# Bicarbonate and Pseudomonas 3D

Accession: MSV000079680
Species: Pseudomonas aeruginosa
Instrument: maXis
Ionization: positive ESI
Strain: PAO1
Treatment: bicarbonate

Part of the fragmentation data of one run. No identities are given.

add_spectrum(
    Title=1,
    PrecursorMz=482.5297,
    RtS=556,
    peaks=[(59.0318, 17.4), (101.0707, 14.3), (141.0002, 15.0), (155.1219, 20.8), (175.1759, 24.6), (177.0541, 13.1), (213.0591, 16.5), (221.0804, 14.3), (230.2532, 13.6), (254.2828, 21.0), (254.3182, 19.3), (255.2834, 20.3), (255.9846, 15.5), (265.1515, 21.5), (283.0721, 19.8), (339.2169, 15.5), (413.3239, 15.3), (437.3112, 16.2), (465.3135, 16.0), (480.3400, 23.6), (480.5489, 33.6), (482.5289, 100.0)]
)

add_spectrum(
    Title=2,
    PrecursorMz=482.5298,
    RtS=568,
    peaks=[(101.0660, 19.6), (109.0607, 10.3), (113.9364, 12.9), (115.0574, 12.7), (121.0964, 11.2), (153.0910, 10.7), (173.1220, 9.7), (179.0328, 11.4), (181.1536, 11.0), (184.0249, 9.7), (191.1714, 9.9), (229.0964, 11.8), (240.2619, 9.5), (251.1230, 12.3), (254.2812, 43.4), (265.2487, 11.2), (278.9536, 11.2), (349.2369, 11.6), (392.4469, 12.0), (464.5139, 10.8), (480.5534, 25.2), (482.5291, 100.0)]
)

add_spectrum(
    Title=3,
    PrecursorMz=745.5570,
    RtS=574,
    peaks=[(95.0808, 27.2), (107.0563, 15.8), (113.0935, 16.8), (146.0006, 19.4), (157.1163, 16.8), (184.0718, 100.0), (190.0956, 15.8), (197.0536, 17.1), (283.7280, 15.8), (293.1805, 16.8), (334.2090, 16.3), (339.2869, 22.3), (351.2755, 15.8), (363.2545, 17.1), (365.2218, 15.8), (394.2446, 15.8), (448.0637, 16.8), (461.3473, 16.3), (489.3229, 17.4), (603.5320, 97.2), (604.5347, 98.2), (605.5394, 45.8)]
)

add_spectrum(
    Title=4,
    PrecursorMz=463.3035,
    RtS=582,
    peaks=[(107.0603, 30.0), (111.1129, 26.2), (117.0703, 26.2), (124.0842, 32.1), (133.0981, 24.9), (141.0521, 25.7), (155.0401, 25.7), (159.0832, 30.8), (167.0378, 25.3), (192.1868, 26.6), (203.1041, 24.9), (203.1466, 28.7), (212.1199, 25.7), (234.0267, 26.2), (270.1921, 29.1), (338.1705, 25.7), (351.1781, 39.2), (353.2040, 26.6), (359.2442, 24.9), (403.1986, 27.9), (417.3320, 30.8), (463.3005, 100.0)]
)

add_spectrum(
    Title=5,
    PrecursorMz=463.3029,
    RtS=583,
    peaks=[(82.9857, 25.9), (95.0905, 29.9), (109.1042, 23.1), (111.1129, 27.1), (113.0575, 23.9), (135.1170, 21.5), (153.0737, 20.7), (153.0909, 23.5), (175.1101, 24.3), (179.1764, 24.7), (214.2474, 23.1), (235.1715, 22.7), (241.1656, 23.1), (249.9461, 27.9), (306.3156, 21.1), (351.1790, 36.6), (388.2484, 22.7), (417.3248, 31.9), (448.3201, 21.5), (461.2403, 26.7), (461.3582, 27.1), (463.3069, 100.0)]
)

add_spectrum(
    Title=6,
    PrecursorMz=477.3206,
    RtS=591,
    peaks=[(101.0676, 13.2), (123.0420, 14.1), (151.0781, 13.4), (153.1350, 13.2), (156.0588, 15.7), (175.1098, 13.4), (192.0681, 15.5), (192.1480, 15.0), (202.0768, 13.7), (202.1390, 16.2), (221.1421, 14.4), (247.1661, 13.9), (339.3811, 17.3), (365.1936, 31.0), (366.1892, 17.5), (366.1998, 22.1), (422.2616, 15.0), (430.2436, 13.9), (474.3277, 20.5), (475.3206, 23.5), (475.3846, 27.6), (477.3166, 100.0)]
)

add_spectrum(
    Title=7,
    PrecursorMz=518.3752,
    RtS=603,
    peaks=[(124.0852, 31.5), (130.0832, 17.2), (137.0952, 16.1), (165.1625, 16.1), (166.0246, 20.0), (220.1356, 16.1), (242.1947, 16.4), (251.1702, 18.2), (261.1723, 16.4), (264.2677, 25.9), (264.2977, 19.0), (306.1232, 16.7), (360.3416, 17.4), (361.1924, 100.0), (362.2023, 25.4), (417.2485, 21.8), (418.2573, 23.1), (430.4546, 18.5), (441.9290, 18.7), (473.3208, 20.8), (515.4011, 20.5), (516.3949, 21.0)]
)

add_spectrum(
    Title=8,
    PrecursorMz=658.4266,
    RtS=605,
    peaks=[(98.9813, 9.9), (195.1136, 9.8), (209.1401, 9.8), (241.2214, 12.2), (246.1490, 11.4), (257.1979, 10.4), (260.1638, 13.0), (274.1480, 15.9), (292.1526, 23.5), (311.1686, 10.4), (319.2204, 10.5), (321.2345, 11.7), (374.1537, 14.9), (391.2831, 18.7), (424.2910, 9.8), (486.2863, 14.1), (546.3053, 10.5), (598.4058, 20.4), (599.4225, 20.4), (611.5198, 12.1), (612.4963, 11.2), (658.4276, 100.0)]
)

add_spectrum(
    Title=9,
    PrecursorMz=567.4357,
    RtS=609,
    peaks=[(101.0682, 21.7), (107.0872, 11.7), (115.0360, 12.6), (147.1193, 12.1), (157.0914, 12.1), (201.1458, 12.1), (202.1227, 31.0), (220.1353, 11.7), (248.1285, 100.0), (264.2682, 50.7), (265.2705, 19.6), (266.1417, 13.3), (267.1395, 19.6), (273.2757, 12.6), (282.2818, 17.3), (284.2956, 23.1), (285.1427, 12.8), (286.1847, 20.6), (401.3012, 13.3), (425.3985, 26.7), (426.4012, 13.3), (501.4316, 12.6)]
)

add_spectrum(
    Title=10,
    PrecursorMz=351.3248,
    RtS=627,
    peaks=[(83.0418, 17.1), (83.0817, 19.3), (88.0712, 15.5), (97.0780, 19.3), (100.0719, 16.3), (108.0767, 15.5), (111.0835, 17.9), (135.1262, 16.8), (137.1323, 15.5), (149.0936, 15.5), (158.1533, 22.0), (163.1073, 16.3), (176.1057, 18.5), (181.1721, 18.5), (184.0725, 23.1), (197.0646, 15.5), (284.2961, 100.0), (309.1575, 16.6), (349.1846, 16.3), (349.2701, 16.0), (349.3138, 49.7), (349.3666, 19.6)]
)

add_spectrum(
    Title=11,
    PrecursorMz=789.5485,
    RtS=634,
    peaks=[(163.1125, 7.3), (167.1329, 7.2), (184.0722, 100.0), (184.1017, 7.2), (185.0793, 14.0), (195.1190, 7.6), (240.0464, 7.8), (279.0929, 6.5), (280.0887, 7.2), (304.1625, 7.1), (353.1659, 11.8), (369.0915, 7.2), (370.2724, 6.9), (401.2374, 7.7), (506.2681, 6.3), (519.4031, 7.8), (596.4227, 9.6), (598.2932, 9.0), (605.5406, 9.0), (606.5480, 9.6), (786.5820, 12.2), (789.5488, 50.8)]
)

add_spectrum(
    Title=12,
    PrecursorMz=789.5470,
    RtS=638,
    peaks=[(89.0637, 7.4), (184.0722, 100.0), (185.0766, 6.6), (229.1806, 6.7), (253.1430, 6.9), (279.0859, 10.8), (298.1055, 6.3), (339.2902, 6.3), (353.1675, 7.4), (423.2801, 7.1), (565.8677, 7.1), (579.2710, 6.2), (597.4185, 6.8), (606.5486, 12.0), (617.3809, 6.6), (704.3780, 6.2), (759.8351, 8.3), (786.6041, 9.7), (787.5044, 7.3), (787.5936, 6.9), (787.6319, 6.5), (789.5470, 47.7)]
)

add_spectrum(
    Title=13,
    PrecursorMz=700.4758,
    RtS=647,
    peaks=[(85.0740, 10.5), (123.1128, 24.3), (132.0956, 10.9), (133.0638, 12.1), (147.0449, 11.5), (150.8439, 11.3), (184.0714, 100.0), (184.8644, 13.0), (185.0788, 24.9), (256.1277, 13.6), (260.1601, 16.7), (275.1485, 10.2), (289.1069, 13.0), (305.1548, 10.3), (320.1522, 20.1), (322.1925, 10.9), (447.4031, 11.5), (585.4203, 12.8), (588.3596, 16.9), (589.3466, 10.7), (604.5376, 14.6), (700.4717, 54.2)]
)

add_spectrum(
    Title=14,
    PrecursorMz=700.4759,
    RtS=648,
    peaks=[(101.0708, 10.5), (112.8907, 9.9), (123.0776, 11.2), (130.0996, 11.3), (184.0726, 98.5), (225.2168, 12.0), (229.1446, 13.6), (246.1177, 14.1), (274.1440, 11.8), (293.1500, 17.9), (320.1447, 14.6), (321.1517, 15.8), (345.2367, 10.3), (350.1738, 10.2), (394.2210, 10.3), (421.4092, 10.3), (430.2857, 10.0), (534.4835, 11.5), (563.5081, 19.0), (640.4492, 12.3), (697.6470, 10.0), (700.4745, 100.0)]
)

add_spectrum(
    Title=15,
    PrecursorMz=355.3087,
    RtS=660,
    peaks=[(59.8995, 9.5), (101.0706, 8.1), (120.0442, 7.8), (121.0962, 8.6), (144.0757, 7.9), (148.0807, 8.2), (158.0793, 11.8), (159.0897, 14.3), (163.0818, 8.6), (171.0915, 8.9), (172.0960, 14.7), (172.1684, 7.9), (212.1285, 8.3), (214.1600, 7.9), (253.1174, 16.1), (256.1244, 8.1), (271.2517, 12.0), (284.2871, 8.5), (297.2170, 7.9), (315.3605, 9.6), (324.1469, 7.9), (355.3094, 100.0)]
)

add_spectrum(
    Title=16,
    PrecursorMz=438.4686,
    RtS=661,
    peaks=[(106.0637, 13.5), (110.0699, 12.3), (119.0858, 15.0), (172.0487, 12.9), (186.1869, 11.7), (191.1742, 11.7), (198.2134, 12.9), (200.2335, 10.9), (214.2188, 16.6), (215.2233, 11.5), (230.1356, 12.1), (231.2104, 11.5), (242.2536, 11.9), (256.2617, 13.1), (270.2479, 10.3), (273.2593, 14.3), (317.2912, 10.5), (349.3076, 10.1), (369.3476, 11.3), (376.1094, 10.5), (406.3904, 11.7), (438.4669, 100.0)]
)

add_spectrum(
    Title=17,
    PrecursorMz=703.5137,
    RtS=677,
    peaks=[(166.0940, 13.2), (184.0723, 82.6), (186.0829, 13.0), (228.7448, 15.3), (235.1566, 12.8), (264.2675, 33.3), (265.2789, 17.8), (286.1441, 13.5), (343.2343, 13.0), (395.2284, 15.1), (421.0383, 13.5), (491.4912, 15.7), (503.5175, 15.9), (563.4985, 17.6), (564.4979, 18.2), (591.3835, 29.4), (592.4030, 14.3), (599.2036, 13.0), (622.3850, 14.1), (639.4921, 13.5), (701.5123, 13.5), (703.5115, 100.0)]
)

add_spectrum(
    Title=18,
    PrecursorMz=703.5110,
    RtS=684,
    peaks=[(109.1001, 5.6), (124.0830, 4.6), (124.9969, 4.8), (133.0776, 4.4), (135.0847, 5.0), (184.0718, 52.9), (185.0748, 4.5), (253.0798, 4.8), (260.1679, 5.4), (293.1703, 5.0), (327.1388, 4.9), (335.3510, 6.7), (365.1763, 4.7), (421.3112, 4.6), (470.4085, 4.6), (563.5072, 7.8), (591.3873, 10.3), (592.3931, 6.4), (593.4024, 4.8), (648.4836, 4.8), (701.4027, 4.7), (703.5107, 100.0)]
)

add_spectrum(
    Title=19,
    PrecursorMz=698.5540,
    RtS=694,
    peaks=[(120.9628, 14.6), (181.0543, 24.8), (181.0891, 19.5), (182.0526, 27.2), (191.0695, 27.0), (207.0643, 20.6), (208.0689, 18.4), (209.0794, 34.3), (221.0033, 15.5), (225.0809, 15.5), (226.0704, 15.0), (247.1162, 15.9), (253.0700, 100.0), (253.0984, 15.5), (255.0751, 23.2), (271.0809, 15.5), (309.1307, 22.6), (357.1485, 14.6), (439.2739, 17.3), (441.3730, 14.4), (591.3776, 14.2), (695.6221, 14.8)]
)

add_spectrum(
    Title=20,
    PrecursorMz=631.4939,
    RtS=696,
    peaks=[(83.0819, 16.3), (124.0851, 22.9), (161.1335, 16.0), (174.1910, 15.2), (204.1087, 15.2), (260.1661, 27.7), (273.1053, 16.8), (294.2200, 16.3), (298.3635, 19.5), (313.2821, 16.0), (319.2279, 19.7), (331.1206, 17.3), (335.2169, 14.7), (352.3181, 27.2), (387.2082, 16.8), (416.1462, 16.5), (421.2289, 14.7), (433.3637, 17.9), (573.4453, 15.7), (629.4832, 24.5), (629.5247, 34.9), (631.4918, 100.0)]
)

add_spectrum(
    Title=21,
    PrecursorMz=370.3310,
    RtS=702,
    peaks=[(98.9872, 48.2), (102.0704, 52.7), (125.0725, 57.1), (154.0172, 53.6), (163.0947, 48.2), (165.1268, 51.8), (173.1115, 61.6), (177.0674, 62.5), (178.1243, 56.3), (185.1078, 53.6), (189.0719, 58.0), (190.0983, 48.2), (193.1913, 64.3), (207.1698, 60.8), (258.1678, 49.1), (263.2001, 63.4), (268.2517, 55.4), (274.1570, 51.8), (283.1122, 50.9), (303.1062, 50.0), (368.4248, 57.1), (370.3260, 100.0)]
)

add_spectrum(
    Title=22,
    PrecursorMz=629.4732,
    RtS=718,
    peaks=[(97.0974, 11.2), (151.1089, 16.9), (159.1181, 14.1), (175.0993, 11.2), (223.1656, 13.2), (259.2064, 12.0), (264.2811, 11.4), (297.1859, 11.4), (306.2665, 12.2), (315.1520, 12.4), (335.1829, 13.6), (350.3022, 11.6), (373.2383, 12.4), (374.2528, 11.8), (401.2805, 15.5), (415.3584, 11.4), (440.3001, 13.9), (450.4348, 11.6), (545.4476, 11.4), (608.6588, 11.4), (627.3420, 11.8), (629.4752, 100.0)]
)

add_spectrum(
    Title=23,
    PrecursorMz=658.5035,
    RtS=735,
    peaks=[(111.0522, 25.6), (132.0454, 27.1), (179.0787, 23.8), (207.0656, 44.1), (225.0795, 100.0), (225.1093, 23.1), (227.1209, 22.8), (247.2142, 24.2), (260.1651, 24.9), (307.2105, 28.5), (313.2781, 30.2), (355.2152, 27.4), (377.3091, 23.1), (434.2478, 29.5), (489.4284, 24.6), (544.3629, 27.8), (549.3494, 42.4), (550.3434, 23.1), (601.4454, 52.0), (601.4855, 27.1), (655.6151, 25.3), (658.5035, 91.1)]
)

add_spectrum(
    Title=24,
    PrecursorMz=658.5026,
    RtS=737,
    peaks=[(152.0917, 12.3), (172.1087, 12.3), (181.0814, 11.9), (207.0641, 17.0), (217.9586, 11.9), (225.0742, 100.0), (227.2049, 17.5), (247.2041, 19.9), (260.1674, 19.0), (265.1743, 12.1), (317.1107, 11.6), (345.2810, 11.4), (355.2283, 11.4), (379.2578, 12.6), (389.1854, 11.2), (435.2295, 12.6), (546.3715, 13.4), (655.4869, 14.8), (655.5598, 14.8), (656.4883, 30.7), (656.5447, 14.8), (658.5043, 58.3)]
)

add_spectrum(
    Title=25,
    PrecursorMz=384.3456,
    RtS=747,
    peaks=[(80.0512, 22.4), (106.0691, 24.4), (113.0573, 23.1), (119.0812, 19.4), (123.0751, 19.4), (159.0937, 24.8), (159.1127, 20.1), (165.1291, 20.7), (171.0887, 22.1), (177.0882, 25.7), (185.1021, 21.1), (196.1335, 18.1), (201.0552, 24.8), (213.1980, 20.1), (214.2500, 21.4), (217.1958, 23.1), (249.2204, 24.4), (253.1204, 20.7), (323.2347, 23.1), (329.1691, 21.7), (382.4360, 52.5), (384.3466, 100.0)]
)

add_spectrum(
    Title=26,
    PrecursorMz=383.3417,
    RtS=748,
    peaks=[(81.0700, 4.7), (109.1000, 4.3), (121.1049, 4.6), (130.0608, 4.4), (144.0661, 4.6), (150.8169, 4.5), (158.0822, 10.6), (159.0890, 8.2), (162.0882, 5.4), (171.0892, 6.4), (172.0966, 4.2), (172.1188, 4.9), (187.0816, 4.7), (199.0703, 4.1), (199.1825, 4.3), (216.1075, 4.4), (277.1797, 5.8), (299.3247, 4.3), (302.2447, 4.7), (349.3256, 4.3), (359.3871, 4.6), (383.3423, 100.0)]
)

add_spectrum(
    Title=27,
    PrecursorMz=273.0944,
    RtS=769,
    peaks=[(106.0610, 19.5), (107.0563, 15.5), (119.0715, 12.7), (146.0619, 33.2), (148.0856, 48.7), (149.0912, 15.1), (159.0658, 20.6), (172.0822, 18.8), (175.0619, 100.0), (178.1349, 13.8), (186.0554, 16.1), (188.0693, 28.2), (189.1111, 21.8), (190.1202, 19.5), (191.0779, 12.5), (202.0817, 14.4), (203.1410, 19.9), (214.1281, 13.1), (219.2104, 13.6), (230.1412, 35.4), (253.2094, 14.4), (271.2061, 13.1)]
)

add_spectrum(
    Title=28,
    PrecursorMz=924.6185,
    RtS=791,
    peaks=[(106.9453, 13.3), (162.0751, 58.6), (207.9975, 13.5), (242.9218, 20.7), (279.8274, 16.1), (313.2775, 21.6), (327.2971, 14.4), (353.3064, 22.0), (362.9197, 17.0), (378.9035, 14.2), (409.1157, 13.9), (446.8976, 20.0), (498.9599, 13.9), (555.7800, 13.5), (589.5214, 42.7), (590.5220, 25.9), (591.5342, 100.0), (592.5330, 39.6), (788.5497, 14.4), (922.0105, 77.3), (922.5782, 18.3), (923.0089, 30.3)]
)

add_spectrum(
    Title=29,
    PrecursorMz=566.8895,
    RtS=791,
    peaks=[(101.0687, 15.2), (101.8938, 13.1), (155.1070, 13.8), (158.9603, 24.7), (177.0171, 12.9), (226.9522, 100.0), (228.0116, 14.3), (247.1665, 12.7), (264.3107, 12.7), (265.2681, 14.3), (269.0956, 13.1), (277.9551, 14.5), (295.1340, 14.3), (325.9463, 15.8), (362.9256, 19.9), (430.9085, 13.6), (470.4129, 12.7), (488.8877, 13.1), (501.2581, 13.6), (523.5975, 13.1), (564.8705, 18.3), (565.2485, 12.9)]
)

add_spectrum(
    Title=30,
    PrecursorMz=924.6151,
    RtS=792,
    peaks=[(95.0866, 14.1), (162.0737, 47.4), (163.0820, 13.7), (217.1025, 14.9), (226.9502, 14.5), (313.2689, 19.1), (317.1636, 12.0), (320.8631, 12.2), (325.2970, 22.1), (327.0741, 12.2), (334.0927, 37.5), (449.2552, 13.3), (494.5693, 12.6), (514.2741, 11.6), (589.5245, 25.9), (590.5294, 20.7), (591.5363, 64.5), (592.5366, 39.0), (594.5527, 22.1), (922.0073, 100.0), (922.5941, 20.9), (923.0191, 58.3)]
)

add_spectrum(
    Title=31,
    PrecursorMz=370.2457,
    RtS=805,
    peaks=[(84.9585, 9.1), (107.0585, 14.3), (118.9426, 9.1), (124.0851, 100.0), (125.0890, 9.4), (126.0571, 10.8), (148.0857, 10.3), (165.1188, 10.6), (183.0904, 10.3), (193.1029, 9.7), (193.9463, 9.4), (206.1782, 10.9), (226.8424, 8.6), (230.1446, 17.4), (230.8840, 8.6), (244.8905, 10.0), (268.2587, 14.9), (282.7879, 9.8), (289.9086, 11.7), (304.8112, 10.0), (310.8026, 8.9), (355.3144, 9.8)]
)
